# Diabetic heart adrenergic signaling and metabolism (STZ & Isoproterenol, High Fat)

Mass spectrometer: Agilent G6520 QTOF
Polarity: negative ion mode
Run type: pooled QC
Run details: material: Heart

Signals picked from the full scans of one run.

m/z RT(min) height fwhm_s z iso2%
747.496 5.45 1.0e5 63 1 12
209.086 5.48 1.0e4 24 1 -
269.068 5.51 6.7e3 39 - -
305.037 5.55 6.3e3 40 - -
267.063 5.56 3.6e5 39 - -
935.597 5.58 2.8e4 42 1 19
535.137 5.58 4.8e3 30 - -
303.039 5.61 1.7e4 39 1 -
420.111 5.61 1.4e4 35 - -
268.066 5.63 4.4e4 38 - -
227.120 5.63 1.4e4 17 1 -
153.048 5.65 6.2e3 21 1 -
158.119 5.66 6.7e3 20 - -
157.116 5.71 6.0e4 20 - -
291.156 5.71 1.3e4 34 1 -
114.050 5.73 1.2e4 49 - -
1072.605 5.76 8.1e3 41 1 -
152.037 5.76 6.0e3 97 - -
428.164 5.80 1.4e4 33 1 -
221.072 5.83 7.4e3 26 - -
325.020 5.85 1.0e4 46 - -
179.048 5.88 1.7e4 73 - -
187.125 5.93 1.1e4 24 1 -
220.109 6.06 7.0e3 58 - -
59.011 6.08 5.1e3 76 - -
864.550 6.13 8.7e4 53 1 51
146.075 6.16 2.2e4 65 - -
868.541 6.18 7.5e3 116 - -
890.564 6.18 5.9e3 55 - -
836.519 6.19 7.2e3 53 - -
196.066 6.19 5.8e3 65 - -
840.516 6.21 4.5e4 104 1 48
773.510 6.26 2.2e4 63 1 -
143.101 6.28 7.1e3 23 - -
893.571 6.28 6.1e3 39 1 -
884.510 6.51 7.6e3 53 - -
858.496 6.53 5.1e3 57 - -
377.072 6.58 1.6e4 127 - -
857.492 6.59 9.8e3 52 - -
379.074 6.59 6.5e3 130 - -
883.507 6.61 1.4e4 55 - -
171.096 6.64 4.9e3 22 - -
859.507 6.86 7.4e3 66 - -
848.556 6.89 9.3e3 59 - -
824.513 6.89 6.2e3 57 1 -
849.560 6.94 4.9e3 58 - -
786.483 6.97 2.9e4 57 - -
843.524 6.99 1.1e4 139 - -
787.487 7.02 1.5e4 57 - -
180.058 7.07 2.7e4 50 1 -
643.267 7.09 4.7e3 36 - -
209.998 7.12 6.8e3 22 1 -
788.501 7.12 5.6e3 90 - -
833.492 7.17 4.7e3 69 - -
850.551 7.21 6.2e3 92 - -
619.269 7.30 6.2e4 29 1 -
599.300 7.32 2.4e4 25 1 9
159.095 7.40 6.0e3 18 1 -
182.005 7.52 3.8e4 17 1 -
149.979 7.52 5.6e3 17 - -
595.270 7.62 1.1e4 24 1 -
816.537 7.72 2.7e4 93 1 -
819.532 7.79 1.1e4 61 - -
793.514 7.79 8.7e3 60 - -
794.508 7.80 8.1e3 59 - -
844.537 7.82 6.9e3 106 - -
792.510 7.84 1.9e4 59 - -
818.530 7.85 2.3e4 66 - -
115.071 7.90 6.1e3 12 - -
820.530 7.93 5.2e3 67 - -
175.035 7.95 9.0e3 266 - -
767.518 7.97 7.3e3 137 - -
910.528 8.02 8.9e3 61 - -
766.515 8.05 1.5e4 135 - -
770.491 8.05 6.0e3 45 1 -
131.065 8.08 1.9e4 14 1 -
909.525 8.12 1.6e4 64 - -
181.958 8.23 7.4e3 16 - -
242.166 8.27 2.4e4 15 1 2
572.464 8.35 1.5e4 33 1 40
881.544 8.35 1.1e4 33 - -
536.488 8.35 9.3e3 33 1 9
286.967 8.40 5.7e3 32 - -
882.548 8.40 5.5e3 36 - -
907.559 8.43 4.9e3 36 1 -
775.523 8.50 7.5e3 282 - -
911.540 8.60 6.1e3 100 - -
1023.989 8.71 5.6e3 11 - -
1124.595 8.78 4.8e3 27 - -
500.038 8.80 2.0e4 39 - -
999.082 8.80 1.7e4 31 1 -
626.044 8.80 1.4e4 35 1 -
117.050 8.80 1.3e4 12 - -
874.071 8.81 9.8e4 33 - -
1186.601 8.81 7.6e3 28 2 -
876.068 8.83 3.8e4 33 1 18
374.024 8.83 1.9e4 40 - -
106.975 8.83 6.2e3 39 - -
749.059 8.85 1.0e5 35 1 -
501.033 8.85 3.0e4 38 1 10
1001.079 8.85 7.6e3 33 1 24
752.058 8.85 6.8e3 35 - -
249.012 8.86 1.7e5 39 1 10
499.036 8.86 1.4e5 38 - -
625.049 8.86 9.4e3 36 - -
1061.590 8.86 5.8e3 27 1 -
1188.100 8.86 5.3e3 28 2 -
1125.594 8.86 4.8e3 28 2 -
124.001 8.88 3.4e6 40 1 5
875.072 8.88 2.5e4 33 - -
1187.599 8.88 9.3e3 27 - -
751.056 8.90 3.4e4 36 - -
1124.094 8.90 1.8e4 29 1 58
753.053 8.90 5.3e3 35 - -
624.047 8.91 5.0e4 35 - -
1044.987 8.91 1.2e4 34 1 13
79.953 8.91 7.2e3 40 - -
1021.063 9.03 1.2e4 41 - -
1146.075 9.03 7.2e3 41 1 55
896.052 9.05 2.8e4 43 - -
898.048 9.05 1.0e4 43 1 -
1023.060 9.05 5.3e3 42 - -
771.040 9.08 4.5e4 45 1 30
646.028 9.10 1.4e4 47 1 31
897.053 9.10 7.1e3 43 - -
396.005 9.11 9.4e3 49 - -
1043.044 9.13 7.4e3 13 1 -
118.046 9.13 7.1e3 40 - -
190.046 9.13 6.2e3 11 1 -
521.017 9.15 5.8e4 49 1 22
885.524 9.16 1.3e5 76 1 -
918.032 9.16 1.1e4 14 1 37
668.010 9.16 6.5e3 12 - -
793.021 9.18 2.1e4 14 1 33
1065.026 9.18 5.0e3 10 1 49
270.994 9.20 1.8e5 23 1 10
166.010 9.20 3.5e4 11 - -
542.998 9.21 3.5e4 13 1 21
940.013 9.21 5.9e3 11 1 37
417.986 9.23 3.7e4 15 1 17
815.002 9.23 1.2e4 11 1 32
836.984 9.24 8.0e3 8 1 35
564.979 9.26 2.8e4 11 1 21
711.971 9.26 1.2e4 9 1 28
858.965 9.28 6.2e3 8 1 37
1032.517 9.29 6.3e3 20 1 24
439.040 9.31 1.9e4 15 1 15
293.049 9.31 7.2e3 24 - -
586.033 9.31 6.8e3 12 1 18
196.020 9.33 1.4e4 13 1 -
151.995 9.33 1.0e4 11 1 8
475.943 9.33 5.6e3 12 - -
314.029 9.34 8.4e3 27 1 -
607.087 9.34 4.9e3 15 1 18
292.047 9.36 6.9e4 22 - -
178.010 9.36 2.1e4 13 1 -
496.998 9.36 7.1e3 15 - -
294.046 9.36 4.8e3 20 - -
460.094 9.38 1.5e4 19 1 8
174.080 9.38 1.5e4 22 - -
181.958 9.38 1.4e4 35 - -
350.004 9.38 1.0e4 22 1 40
183.955 9.38 5.5e3 42 - -
628.150 9.39 5.2e3 37 - -
145.055 9.44 5.6e5 26 1 1
127.045 9.44 6.2e4 28 - -
128.031 9.46 2.3e4 28 1 -
131.076 9.46 2.2e4 22 - -
481.148 9.46 1.2e4 15 - -
109.035 9.46 8.6e3 26 1 -
518.051 9.46 7.3e3 18 - -
313.101 9.49 9.2e4 18 1 -
371.058 9.49 1.5e4 17 1 35
539.110 9.49 7.4e3 18 1 38
342.127 9.49 6.1e3 18 - -
503.129 9.49 5.5e3 17 1 -
205.009 9.51 1.3e4 22 - -
203.012 9.53 3.8e4 23 - -
227.055 9.53 1.5e4 26 1 -
168.038 9.53 5.8e3 27 - -
393.039 9.53 5.4e3 19 - -
335.083 9.54 1.8e4 21 - -
357.064 9.56 9.5e3 20 1 -
167.036 9.58 7.4e4 27 - -
124.991 9.58 1.1e4 9 - -
249.035 9.59 5.4e3 22 1 -
568.250 9.63 1.3e4 17 1 15
207.032 9.63 1.0e4 23 - -
224.993 9.66 9.0e3 25 1 34
228.922 9.87 5.1e3 23 - -
188.931 9.91 1.2e4 24 - -
122.961 9.91 9.1e3 28 - -
59.011 9.92 6.0e3 50 - -
246.888 9.92 6.0e3 24 - -
126.004 9.92 5.0e3 20 - -
141.010 9.94 1.7e4 55 - -
104.030 9.97 7.4e3 22 - -
325.095 10.16 6.9e3 30 - -
131.040 10.24 1.3e4 25 1 -
154.055 10.31 4.3e4 30 1 2
